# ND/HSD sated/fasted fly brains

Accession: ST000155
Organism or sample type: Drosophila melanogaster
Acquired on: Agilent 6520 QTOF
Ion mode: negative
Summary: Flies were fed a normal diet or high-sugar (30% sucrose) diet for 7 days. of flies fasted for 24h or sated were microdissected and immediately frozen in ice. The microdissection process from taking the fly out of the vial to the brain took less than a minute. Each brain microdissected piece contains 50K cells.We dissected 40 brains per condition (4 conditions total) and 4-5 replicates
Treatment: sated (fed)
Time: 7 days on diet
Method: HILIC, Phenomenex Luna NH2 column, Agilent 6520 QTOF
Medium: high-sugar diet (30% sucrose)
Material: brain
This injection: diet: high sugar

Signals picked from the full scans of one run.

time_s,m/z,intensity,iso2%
1384,595.788,8.4e2,-
1385,458.830,1.5e3,-
1385,371.868,1.2e3,-
1386,176.045,1.2e3,-
1386,554.813,9.6e2,-
1386,285.048,8.9e2,-
1386,235.918,8.3e2,-
1386,655.792,8.2e2,-
1386,165.136,7.5e2,-
1387,330.902,1.8e3,-
1387,98.953,1.7e3,-
1387,533.812,1.2e3,-
1387,285.097,7.8e2,-
1388,121.130,8.5e2,-
1388,143.107,7.8e2,-
1388,640.787,7.8e2,-
1388,392.860,7.7e2,-
1389,360.968,1.4e3,-
1389,272.879,1.4e3,-
1389,186.976,1.4e3,-
1389,212.913,1.3e3,-
1390,334.872,7.6e2,-
1391,366.989,1.1e3,-
1392,345.008,3.3e3,-
1392,288.909,2.3e3,-
1392,413.875,1.3e3,-
1392,360.971,1.3e3,-
1392,233.042,1.2e3,-
1392,376.942,1.0e3,-
1392,398.951,8.6e2,-
1392,168.965,8.2e2,-
1392,301.012,8.0e2,-
1393,343.995,1.8e3,-
1393,134.973,1.6e3,-
1393,196.915,1.2e3,-
1393,155.061,1.2e3,-
1394,214.914,2.2e3,-
1394,432.828,1.1e3,-
1395,655.785,7.9e2,-
1396,350.852,9.5e2,-
1398,252.924,2.2e3,-
1398,416.874,1.2e3,-
1399,330.845,8.2e2,-
1399,658.788,7.6e2,-
1399,1034.990,7.5e2,-
1400,254.907,2.3e3,-
1400,198.952,1.2e3,-
1400,196.932,9.8e2,-
1400,560.805,9.1e2,-
1400,478.833,8.1e2,-
1401,138.939,2.1e3,-
1401,380.904,1.6e3,-
1401,272.881,1.5e3,-
1401,612.788,1.0e3,-
1401,143.108,9.8e2,-
1402,390.862,1.5e3,-
1402,682.788,1.0e3,-
1402,501.838,1.0e3,-
1402,195.940,8.1e2,-
1402,700.795,7.9e2,-
1403,254.953,1.3e3,-
1404,462.066,1.2e3,-
1404,150.939,1.2e3,-
1406,308.509,1.0e3,-
1407,230.529,1.8e3,-
1407,196.904,1.5e3,-
1407,308.504,1.2e3,-
1408,233.044,1.2e3,-
1408,332.882,1.1e3,-
1409,291.088,7.6e2,-
1410,1030.014,1.1e3,-
1411,655.794,8.5e2,-
1411,168.961,7.8e2,-
1411,208.069,7.7e2,-
1412,734.767,8.1e2,-
1413,597.821,7.6e2,-
1414,313.897,7.6e2,-
1416,353.855,1.2e3,-
1417,270.932,8.2e2,-
1418,233.047,8.6e2,-
1418,516.806,8.4e2,-
1419,155.061,1.2e3,-
1419,700.800,8.2e2,-
1420,442.869,1.3e3,-
1420,596.812,1.1e3,-
1421,254.958,1.2e3,-
1422,499.846,1.0e3,-
1423,413.823,1.1e3,-
1423,198.956,1.0e3,-
1423,283.266,7.5e2,-
1424,276.883,9.2e2,-
1424,152.933,9.0e2,-
1424,554.819,8.9e2,-
1425,176.977,8.9e2,-
1425,502.839,7.6e2,-
1427,330.904,1.7e3,-
1427,399.862,1.2e3,-
1427,343.994,1.1e3,-
1428,198.952,8.4e2,-
1429,260.918,1.4e3,-
